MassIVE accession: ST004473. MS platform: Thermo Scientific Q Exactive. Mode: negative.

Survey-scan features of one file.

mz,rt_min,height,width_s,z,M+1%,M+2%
276.950,17.93,9.4e5,7,-,-,-
162.940,17.93,5.1e5,3,-,-,-
223.124,17.94,5.8e5,4,-,-,-
352.946,17.94,5.8e5,6,-,-,-
368.919,17.94,3.7e5,4,-,-,-
281.108,17.94,2.9e5,3,-,-,-
179.976,17.94,2.6e5,5,-,-,-
195.051,17.94,2.6e5,3,-,-,-
417.322,17.94,2.6e5,5,-,-,-
200.955,17.94,6.3e5,6,-,-,-
230.076,17.94,5.1e5,2,-,-,-
101.024,17.94,3.8e5,6,-,-,-
143.108,17.94,2.2e5,7,-,-,-
75.009,17.95,7.8e5,6,-,-,-
217.003,17.95,7.8e5,5,-,-,-
101.981,17.95,5.9e5,3,-,-,-
222.911,17.95,3.7e5,1,-,-,-
286.974,17.95,1.6e6,5,-,-,-
176.984,17.95,1.5e6,5,-,-,-
130.087,17.95,1.4e6,2,-,-,-
131.083,17.95,1.3e6,4,-,-,-
173.104,17.95,1.2e6,3,-,-,-
194.947,17.95,9.8e5,6,-,-,-
116.929,17.95,9.5e5,2,-,-,-
220.945,17.95,9.1e5,4,-,-,-
116.072,17.95,8.5e5,9,-,-,-
156.001,17.95,6.9e5,7,-,-,-
309.105,17.95,6.8e5,3,-,-,-
100.986,17.95,6.2e5,5,-,-,-
105.989,17.95,5.2e5,4,-,-,-
105.038,17.95,4.9e5,8,-,-,-
216.929,17.95,3.9e5,3,-,-,-
86.000,17.95,3.9e5,3,-,-,-
304.940,17.95,2.8e5,4,-,-,-
112.986,17.95,2.7e5,3,-,-,-
255.233,17.95,2.7e5,4,-,-,-
349.097,17.95,2.2e5,2,-,-,-
